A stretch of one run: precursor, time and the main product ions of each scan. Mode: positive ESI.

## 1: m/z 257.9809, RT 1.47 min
101.940;4
103.076;7
105.066;4
110.007;6
132.944;4
134.957;19
135.123;4
137.078;5
147.110;5
149.941;4
162.971;4
164.899;4
173.156;6
177.952;5
178.872;5
178.945;100
179.061;4
179.104;6
179.960;8
180.952;4
181.080;6
182.950;7
184.938;5
196.954;11
197.953;4
200.950;5
207.171;12
212.966;11
218.111;4
219.082;5
229.922;6
236.940;4
237.949;9
238.142;4
239.150;9
256.263;8

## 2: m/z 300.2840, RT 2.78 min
107.085;36
129.074;23
129.993;23
135.038;27
140.143;79
141.141;25
142.949;25
155.102;27
162.972;97
163.979;21
165.076;28
188.912;21
201.027;25
207.177;41
208.169;29
215.104;21
215.960;22
219.148;23
220.940;40
221.102;23
229.156;21
234.980;23
235.167;21
239.236;43
240.985;100
249.237;53
253.218;23
257.249;38
261.082;23
262.225;25
264.233;26
283.113;28
283.140;23
283.176;25
289.098;21
298.313;23

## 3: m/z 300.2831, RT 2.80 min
90.120;7
124.074;7
139.038;9
139.146;7
140.143;100
162.974;31
171.122;8
187.067;7
188.056;7
189.168;11
209.150;26
210.150;13
211.149;8
222.011;14
228.055;9
235.163;10
240.986;14
259.028;7
261.180;14
263.733;24
275.200;8
275.258;8
280.197;10
283.207;8
285.234;8
291.758;13
292.264;7
298.118;8
298.316;9

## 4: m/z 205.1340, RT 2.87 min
93.075;36
109.074;36
119.086;35
142.032;67
147.947;26
154.998;31
162.973;27
163.049;24
164.050;22
166.059;27
167.107;34
171.100;32
176.051;31
176.086;38
178.122;100
179.077;27
179.130;16
181.059;22
186.118;29
189.089;36
189.162;24
191.076;22
197.048;28
199.984;31
202.075;22
203.064;30
203.103;25

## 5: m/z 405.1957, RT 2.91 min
111.024;10
129.068;11
135.119;10
141.038;9
142.054;10
155.028;9
159.119;13
161.053;10
168.084;10
173.075;10
177.085;9
205.080;9
205.222;10
233.068;9
233.111;12
237.069;10
255.020;10
274.118;12
279.894;9
305.181;9
307.200;8
309.122;9
311.165;11
327.230;9
339.222;13
359.219;11
363.012;11
364.863;13
372.233;21
373.196;13
373.224;10
375.734;10
387.169;14
388.226;16
390.246;100
403.187;15

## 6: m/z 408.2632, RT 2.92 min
97.009;7
107.967;7
125.038;6
129.076;6
145.097;6
145.959;6
155.108;8
166.072;6
173.135;7
184.121;6
219.133;6
222.098;7
239.142;6
272.147;6
273.149;6
295.119;8
296.108;6
300.891;6
305.134;6
325.077;7
340.209;7
345.190;7
355.194;7
359.226;6
369.139;8
372.236;46
372.278;12
376.213;6
388.189;7
390.243;100
391.251;34
391.435;6
392.242;21
393.228;6
405.180;9
406.258;6

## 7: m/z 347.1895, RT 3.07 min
97.070;67
105.070;46
106.074;48
128.065;53
135.117;69
173.130;54
189.084;51
199.129;47
205.079;59
211.106;48
214.057;56
217.166;49
217.962;53
235.102;50
236.937;47
242.155;49
242.958;76
246.864;45
250.196;53
253.142;45
269.961;57
271.126;50
275.152;54
285.082;47
288.905;46
298.060;48
304.027;47
305.226;60
307.877;53
311.035;50
311.161;70
313.184;100
329.167;46
332.202;47
345.161;75
345.234;54

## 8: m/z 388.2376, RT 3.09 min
106.972;35
121.062;36
129.073;36
131.082;36
135.075;40
135.967;33
139.055;40
139.148;42
142.077;44
163.064;39
172.091;37
195.097;36
207.108;36
213.143;34
214.121;46
230.961;55
235.163;34
239.162;34
246.929;36
264.167;35
288.128;35
297.201;40
303.111;36
307.225;100
308.899;67
308.984;74
310.319;35
312.124;35
317.208;67
327.145;47
337.241;43
345.094;40
348.935;36
350.237;47
357.198;53
372.200;47

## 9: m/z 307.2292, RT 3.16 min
106.005;7
109.063;6
109.105;7
123.010;6
123.120;6
129.984;6
136.971;6
141.090;9
147.084;6
151.074;6
165.060;6
185.128;6
186.102;7
187.110;10
201.131;7
207.105;8
230.968;7
233.184;6
240.164;6
243.057;7
243.191;8
243.211;6
244.113;6
246.185;6
247.171;6
249.177;8
249.211;6
253.062;6
261.227;7
271.087;6
273.181;12
273.186;11
279.098;12
290.177;11
305.157;22
307.225;100

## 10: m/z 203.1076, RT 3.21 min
95.082;47
101.022;40
115.981;50
123.058;54
125.992;64
131.972;47
135.079;52
137.057;48
139.111;42
153.072;52
159.077;50
162.100;68
162.973;100
163.087;64
165.127;77
171.995;52
172.078;69
178.120;50
179.037;57
180.112;49
181.906;71
182.075;60
182.137;48
182.957;40
183.070;66
186.070;57
191.054;57
200.967;41
201.075;48
201.106;46

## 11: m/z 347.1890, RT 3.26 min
119.082;29
139.078;33
163.075;32
177.085;32
183.067;65
189.086;100
203.146;39
207.104;53
207.185;33
208.109;37
209.161;43
215.095;30
219.044;36
219.102;30
219.142;33
237.072;41
239.102;33
249.106;31
249.130;37
259.232;31
261.085;71
262.153;66
263.118;46
267.185;45
268.175;33
280.090;34
280.150;33
287.129;38
299.054;44
299.109;31
301.105;30
307.144;37
315.103;45
333.244;31
345.120;59
345.198;33

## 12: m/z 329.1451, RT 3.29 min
77.990;63
150.099;71
155.073;50
158.096;47
162.976;58
165.025;46
169.084;64
173.056;43
176.112;44
176.138;40
183.065;40
183.118;46
185.079;48
207.108;49
212.029;51
217.110;40
229.135;40
231.125;48
233.062;44
235.206;42
242.112;46
249.042;41
249.145;100
251.126;48
251.940;44
256.035;41
263.195;45
271.120;49
281.020;51
287.024;48
290.935;53
313.022;41
313.275;51
327.116;42
327.193;51
327.276;45

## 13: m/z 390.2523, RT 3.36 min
136.128;3
137.060;3
140.055;3
161.129;3
196.071;3
199.171;3
247.167;3
277.181;3
284.125;3
308.964;3
311.049;5
322.183;3
346.385;3
356.230;3
358.219;6
359.226;5
372.235;100
373.190;5
373.239;31
374.234;15
375.233;6
379.075;4

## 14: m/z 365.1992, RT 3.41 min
97.063;9
109.101;9
110.953;11
134.032;10
135.082;9
151.106;9
153.084;9
161.056;9
165.053;12
165.085;15
171.119;9
177.087;10
193.084;11
195.134;9
205.083;14
206.084;12
206.126;12
207.098;69
208.100;9
210.909;10
221.111;25
235.130;18
247.128;15
248.134;9
261.149;17
280.125;11
290.162;12
301.138;26
302.141;18
303.958;11
319.150;100
321.158;9
331.190;24
347.171;11
348.198;11
349.211;10

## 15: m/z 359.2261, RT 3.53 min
107.087;43
116.969;40
129.092;46
133.061;39
134.103;37
134.980;35
146.072;48
147.096;49
147.117;36
149.134;39
151.077;43
153.069;43
156.113;43
165.130;39
166.991;43
177.122;33
218.088;33
219.071;36
222.971;36
231.140;37
235.133;36
255.141;34
268.022;34
277.130;41
282.179;39
295.194;51
298.975;38
305.104;48
315.082;42
318.919;34
319.012;39
339.182;46
341.210;100
356.196;34
357.124;79
357.201;61

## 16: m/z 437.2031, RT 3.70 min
65.984;57
139.113;56
144.984;54
154.063;46
156.949;56
158.011;51
169.063;56
191.037;55
199.152;58
246.067;58
257.109;44
258.202;43
270.010;64
276.210;48
292.193;49
305.149;45
308.150;58
315.113;100
323.145;46
327.244;46
329.194;67
329.855;50
359.158;44
361.164;49
361.194;50
377.739;48
381.065;46
391.210;57
393.125;48
396.475;48
399.158;48
406.107;48
418.229;57
419.337;52
421.267;44
434.213;55

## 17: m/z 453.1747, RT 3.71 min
117.074;62
153.022;62
159.031;46
211.077;67
212.061;59
228.037;49
229.075;50
229.117;45
239.089;50
242.989;54
257.112;51
276.015;56
278.218;78
300.974;45
301.136;69
319.154;50
333.077;46
347.037;59
358.329;50
367.214;58
375.211;100
376.058;46
387.244;45
395.267;54
415.389;45
422.280;63
427.346;46

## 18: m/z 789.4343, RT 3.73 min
197.056;3
274.107;10
281.064;3
294.941;3
323.020;4
328.220;3
347.026;4
371.176;4
373.205;3
375.209;4
377.215;4
379.245;5
382.928;4
391.163;4
410.184;4
416.944;3
419.206;4
431.091;5
437.192;100
437.771;4
438.195;25
473.166;3
502.095;4
521.146;4
584.366;5
654.865;3
678.540;4
706.089;3

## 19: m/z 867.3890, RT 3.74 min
437.193;7
453.166;100
454.168;29
455.164;13
456.166;5

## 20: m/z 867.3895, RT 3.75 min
437.192;3
453.166;100
454.170;24
455.167;15
456.169;4

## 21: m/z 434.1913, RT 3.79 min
111.044;8
119.085;63
121.869;13
129.060;17
133.059;8
136.078;10
137.086;9
158.996;9
175.110;8
176.998;10
177.104;12
188.942;8
197.020;10
205.011;13
212.177;8
224.155;11
233.077;9
273.080;9
274.034;9
281.134;12
282.144;13
289.142;8
295.117;9
298.019;8
300.110;18
303.120;22
304.120;14
313.156;8
367.144;16
367.655;8
382.267;8
415.208;100
415.263;8
416.218;21
417.224;12
432.199;9

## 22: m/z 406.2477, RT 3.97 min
100.016;24
106.066;30
118.063;24
119.014;25
119.086;25
135.003;25
136.083;25
143.080;26
152.054;25
165.017;31
166.067;100
166.110;25
181.091;28
195.102;26
210.141;26
214.091;27
219.068;24
235.056;24
238.032;32
260.107;26
276.145;40
309.090;26
318.830;29
327.186;29
329.237;30
331.207;28
339.196;25
340.142;25
350.882;29
354.241;26
360.245;39
360.974;29
370.225;27
376.687;28
387.173;28
388.222;29

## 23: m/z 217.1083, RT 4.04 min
101.004;66
105.079;100
119.084;69
126.055;65
127.044;88
133.112;57
134.094;60
134.955;75
135.089;51
137.100;62
139.074;69
140.851;65
140.908;59
142.120;56
154.078;73
154.989;51
176.017;79
176.945;72
177.926;65
178.943;81
181.054;65
182.092;73
198.097;60
200.928;65
203.095;84
215.091;82
215.125;94

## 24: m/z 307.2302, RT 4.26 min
102.006;12
106.076;15
107.089;11
109.101;14
111.118;11
121.066;13
135.075;14
135.117;16
151.074;12
151.150;12
162.098;11
164.141;13
165.084;16
165.169;12
171.130;12
175.107;13
176.117;13
178.097;26
179.108;12
185.115;12
195.125;12
203.061;13
203.106;14
207.097;100
219.101;13
245.898;12
247.134;14
247.164;13
251.085;11
264.195;15
267.049;13
267.094;11
275.166;11
290.220;11
291.900;15
305.156;38

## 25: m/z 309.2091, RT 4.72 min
121.061;24
122.070;5
131.087;5
138.089;5
139.111;5
147.117;5
149.099;5
151.137;5
162.968;9
163.113;5
181.126;6
182.073;6
183.076;5
193.127;5
193.978;7
194.126;15
195.130;10
207.100;5
209.124;6
212.137;5
221.111;6
222.122;5
235.129;100
236.130;27
251.198;5
264.207;6
265.185;6
268.235;5
275.123;7
285.986;5
291.189;13
292.976;6
293.208;17
294.218;5
307.160;8
307.223;34

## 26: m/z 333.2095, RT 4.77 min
93.034;5
123.119;5
132.960;4
135.112;4
151.067;4
155.929;4
171.096;4
187.075;4
189.169;4
205.124;9
207.094;7
209.117;4
213.129;4
217.089;4
220.053;4
221.114;5
229.150;4
235.130;4
246.118;5
246.158;100
247.160;16
257.112;5
258.112;8
258.291;4
259.175;4
263.163;4
273.037;4
278.150;7
288.169;4
307.948;4
313.171;5
315.191;7
317.204;7
331.186;5
331.235;4
331.267;7

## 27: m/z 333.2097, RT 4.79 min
187.070;5
205.121;7
219.086;3
245.147;4
246.159;100
247.163;23
248.163;5
257.107;8
278.149;8
289.150;4
331.147;4
331.188;5

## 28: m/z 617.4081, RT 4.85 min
110.969;10
149.093;24
155.112;9
195.098;12
205.122;10
206.084;9
206.133;11
207.097;9
209.121;9
215.060;17
229.065;9
232.188;10
235.127;11
239.111;9
245.147;9
246.157;24
250.715;9
257.150;9
263.176;11
287.158;13
288.121;11
295.016;11
309.201;76
310.207;15
315.191;23
329.169;10
331.157;26
331.184;46
332.185;15
333.200;100
334.206;28
349.175;27
401.225;11
421.087;10
441.262;10
614.098;10

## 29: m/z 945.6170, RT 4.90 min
181.051;17
211.065;32
223.065;15
229.079;21
251.093;36
261.113;24
269.097;16
279.122;33
291.123;20
292.125;15
297.141;14
307.161;22
309.137;31
313.158;17
325.168;23
331.157;100
332.161;23
347.148;14
349.167;87
350.171;25
355.186;24
365.168;14
367.179;21
405.150;14
451.238;14
491.259;28
504.266;16
519.301;17
617.373;16
635.382;39
636.385;31
637.390;15
639.356;17
641.375;21
663.388;34
664.380;13

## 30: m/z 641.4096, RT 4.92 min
93.029;3
133.060;6
150.063;4
159.086;3
205.123;4
206.127;6
207.098;28
208.102;4
217.081;7
223.133;4
224.149;3
229.080;10
237.078;3
238.127;3
246.158;24
247.137;5
267.135;7
268.144;5
287.160;15
288.166;4
309.145;4
313.173;7
315.190;10
331.180;11
333.203;100
334.205;26
335.204;4
337.176;8
338.186;4
349.168;7
355.185;20
356.192;3
359.224;3
638.406;3

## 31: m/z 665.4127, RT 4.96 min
118.052;5
133.024;5
171.111;6
179.064;5
194.117;4
222.048;5
229.078;17
233.056;4
233.111;5
235.127;4
257.111;7
259.086;5
262.079;7
270.115;4
271.166;4
298.775;6
310.148;4
313.176;13
317.219;4
326.179;5
333.199;13
334.219;5
337.171;35
343.207;5
343.240;4
353.137;4
354.230;4
355.184;100
356.188;22
357.145;10
357.192;7
359.219;8
377.227;11
507.264;5
551.350;4
663.373;6

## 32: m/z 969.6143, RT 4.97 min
167.038;9
211.061;11
223.061;10
229.075;16
239.093;10
251.093;14
267.092;10
269.106;16
273.113;10
279.089;10
291.126;27
307.118;9
309.132;17
331.157;100
332.160;17
333.169;11
335.159;15
337.175;18
349.166;69
350.169;14
355.179;26
367.177;22
383.163;15
395.179;12
474.224;9
503.260;18
504.273;11
543.334;11
641.366;15
642.374;12
645.305;9
657.373;12
660.389;15
663.367;18
665.396;12
687.378;19

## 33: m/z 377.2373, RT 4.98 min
91.951;12
95.086;16
108.078;12
120.089;13
125.091;13
127.073;12
133.082;16
151.074;15
152.105;13
159.074;12
181.081;13
189.088;57
194.125;23
235.129;100
236.133;23
243.035;13
248.144;12
249.147;18
275.200;20
279.159;15
289.149;16
315.257;13
316.230;13
331.153;17
331.189;42
332.222;12
334.238;14
336.252;12
349.164;14
357.279;17
359.208;16
360.224;21
361.232;15
375.121;19
375.214;53
375.263;14

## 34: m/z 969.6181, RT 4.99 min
211.063;8
223.063;22
229.080;13
251.094;17
269.106;22
291.128;36
295.126;7
307.123;9
309.141;10
313.154;8
331.157;100
332.161;32
347.148;7
349.168;63
350.167;15
350.208;7
355.187;19
367.181;20
373.164;8
377.160;9
395.177;8
503.265;11
543.305;16
544.314;7
583.336;11
623.358;16
625.367;8
639.346;9
640.347;8
641.368;13
642.373;7
658.361;9
660.368;12
663.366;13
665.398;11
681.360;8

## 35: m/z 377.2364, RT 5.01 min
50.075;14
110.034;14
122.097;18
123.041;30
145.099;15
163.148;15
167.071;16
189.087;72
193.159;15
194.124;30
195.128;16
209.112;27
211.074;17
235.130;100
236.133;24
249.032;15
249.144;31
257.189;14
271.234;15
275.047;16
275.202;57
277.100;14
277.206;17
279.147;14
289.139;20
291.154;22
301.126;15
331.186;35
332.149;19
332.177;42
344.240;17
349.176;23
359.217;20
361.233;40
375.211;88
375.256;15

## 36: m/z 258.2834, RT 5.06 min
85.049;44
107.083;100
125.096;48
131.098;72
134.975;44
145.100;53
147.113;65
157.097;44
158.928;52
163.080;60
169.986;53
171.098;45
189.163;53
196.121;46
200.936;61
204.138;47
205.071;53
205.139;54
209.089;54
215.083;47
215.206;47
221.079;51
224.901;51
225.017;55
229.096;60
230.151;51
236.071;52
239.160;54
240.066;51
240.269;48
241.153;49
243.169;52
248.122;47
256.105;56
256.159;58
256.263;49

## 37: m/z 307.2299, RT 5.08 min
95.049;17
95.080;15
105.107;13
109.101;13
135.080;16
139.010;12
140.143;12
147.088;14
147.120;14
164.108;14
172.094;12
175.108;15
177.122;14
179.104;14
207.098;34
208.997;12
220.112;15
229.014;12
241.088;14
245.156;12
249.111;13
249.145;15
251.098;13
256.140;15
258.960;20
263.244;15
265.049;13
266.197;16
267.064;29
268.070;14
271.877;14
276.084;12
289.118;15
291.196;16
305.155;100
305.250;15

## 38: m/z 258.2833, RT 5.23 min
98.956;82
98.983;70
99.118;85
119.068;78
122.100;78
135.089;58
140.150;77
152.145;80
155.035;63
157.101;85
159.041;85
165.168;73
175.075;68
183.030;72
190.169;80
193.051;83
196.093;73
200.984;60
203.185;75
207.142;72
215.080;85
219.100;67
221.084;100
222.130;63
233.062;78
237.075;70
240.260;68
241.072;95
247.990;60
256.261;70
256.293;85

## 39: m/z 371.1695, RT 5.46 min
95.106;48
105.066;100
113.968;45
130.069;33
133.098;39
134.091;59
135.121;51
141.071;49
144.089;48
151.106;49
153.077;45
166.064;43
169.110;41
173.143;41
179.075;42
188.021;50
203.904;50
205.193;51
213.961;39
221.052;46
237.069;51
254.188;51
266.106;46
274.166;46
275.205;52
291.180;61
301.164;47
301.216;38
302.208;61
307.315;38
310.211;42
321.209;41
342.219;86
369.204;49

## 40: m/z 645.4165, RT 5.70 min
195.101;3
206.127;8
207.098;10
246.121;3
247.129;30
248.129;4
317.208;20
318.215;7
333.169;3
335.219;100
336.220;17

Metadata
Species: Cyanobacteria
Instrument: maXis
Preparation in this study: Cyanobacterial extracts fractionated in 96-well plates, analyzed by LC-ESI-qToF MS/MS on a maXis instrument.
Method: LC-ESI-qToF MS/MS, maXis
Title: Cyanobacteria
